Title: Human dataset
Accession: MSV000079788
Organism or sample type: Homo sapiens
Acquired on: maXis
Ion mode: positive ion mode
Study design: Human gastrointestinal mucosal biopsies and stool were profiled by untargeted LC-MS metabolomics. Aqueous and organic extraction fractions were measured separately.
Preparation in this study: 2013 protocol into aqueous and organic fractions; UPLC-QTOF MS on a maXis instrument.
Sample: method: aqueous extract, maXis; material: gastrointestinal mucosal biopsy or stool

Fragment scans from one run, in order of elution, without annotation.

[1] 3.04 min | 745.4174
Intense: 110.0701	745.4189
Moderate: 93.0450	126.0532	127.0856	146.0632	155.0808	156.0762	162.1011	167.0904	174.0540	195.0869	235.1163	310.1491	315.1133	332.1292	361.1812	407.2018	408.2058	433.1443	743.3305
Faint: 147.0721	157.0795	240.1312	248.1169	349.1553	469.2343	743.3960

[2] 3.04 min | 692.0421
Intense: 110.0693	129.1011	156.0753	240.1332	244.0925	283.1476
Moderate: 126.0546	127.0858	130.0835	144.0614	173.0912	187.0686	195.0828	212.1372	213.0831	225.1284	226.1556	261.1007	261.1249	321.1509	327.1602	342.1299	352.2055	504.1753	559.5362	591.2035	622.0344	623.0228

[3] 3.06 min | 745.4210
Intense: 110.0710	745.4189
Moderate: 104.0538	112.0493	146.0633	155.0801	156.0755	167.0910	174.0575	226.1499	253.1663	275.1216	310.1465	407.2006	481.2754
Faint: 129.0992	177.0741	185.0918	195.0867	228.1659	231.0927	252.1336	266.1486	292.1403	350.1336	371.1783	470.3128	483.2196

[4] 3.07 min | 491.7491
Intense: 110.0705	129.1018	136.0768	141.0671	141.0982	156.0737	159.0751	187.0698	199.0760	201.1203	215.1359	216.0930	227.1094	311.1697
Moderate: 144.0732	152.0531	157.1337	158.0882	171.1120	173.0898	185.0911	189.0907	209.0982	213.0864	247.1369	259.1419	302.1533	471.2518

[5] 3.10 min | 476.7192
Intense: 110.0699	120.0784	155.0802	187.1065	213.0889	233.1256	303.0470
Moderate: 126.0560	129.1040	130.0915	130.1007	132.0777	136.0723	137.0811	143.1149	156.0749	158.0903	166.0631	173.0900	173.1262	181.0995	182.1290	199.1030	201.1224	231.0909	231.1143	242.1501	464.2210

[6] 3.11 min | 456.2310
Intense: 110.0702	156.0747	159.0748	216.0957	227.1123	287.1338
Moderate: 114.0545	129.1011	136.0757	141.0642	158.0901	181.1076	186.0853	187.0692	197.1258	198.0872	199.1075	209.1008	215.1360	226.0795	285.1541	288.1354
Faint: 142.1240	157.1322	171.1116	187.1423	217.0937	226.1209

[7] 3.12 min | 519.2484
Intense: 110.0695	129.1016	136.0745	175.1187
Moderate: 116.0680	130.0852	139.1087	152.0531	155.0796	181.0989	185.1244	201.0850	202.0822	225.1204	226.1165	247.1060	258.1068	265.1165	266.1211	269.1209	276.0998	304.1579	328.1097	332.1199	346.6653	375.1616	417.2447	488.2797

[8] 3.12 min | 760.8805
Intense: 169.0952	240.1336	342.1272	343.1338	413.1649
Moderate: 110.0696	130.0485	141.1010	195.0765	213.0873	241.0800	259.0903	276.1496	298.1388	311.1747	316.1105	360.1409	408.2150	431.1754	444.2455	445.2562	466.2226	479.2679	541.2953	545.7996	546.2929	546.7896	612.3337

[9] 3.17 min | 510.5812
Intense: 110.0695	136.0742	175.1170	201.0845	266.1230	304.1617	488.2821
Moderate: 102.0533	119.0464	129.1020	164.1181	173.0893	181.1071	209.1019	215.1385	217.0801	226.1222	248.1136	258.1062	269.1250	287.1339	337.1953	365.1910	395.1620	400.2204	417.2460	436.2278	493.2527

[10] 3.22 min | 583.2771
Intense: 102.0524	110.0707	120.0789	129.0638	136.0743	173.0928	175.1177	187.0697	201.0894	201.1201	247.1085	258.1062	265.1189	304.1578	489.2842
Moderate: 129.1024	130.0600	130.0857	141.0664	147.0448	159.0855	169.0927	215.1364	221.0929	226.1161	230.1084	287.1338	488.2772

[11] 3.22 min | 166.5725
Intense: 128.0440	133.0320	134.0417	135.0473	136.0539	148.0538	153.0466	155.0579	161.0254	163.0646
Moderate: 89.0375	108.9899	109.0453	114.0303	116.0500	121.0345	129.0429	132.0214	135.9685	149.0522	154.0639	155.0327	155.0896	158.0390	160.0424	161.0555

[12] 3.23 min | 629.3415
Intense: 129.1008	223.0706	258.1046	445.2334
Moderate: 102.0546	110.0724	112.0497	147.0756	152.0553	169.0986	181.0941	185.0912	187.1105	195.1157	200.1047	201.1295	211.1399	213.0870	229.1199	240.1279	253.0919	259.0928	270.1418	323.2028	340.1832	341.2018	497.2679	499.2860
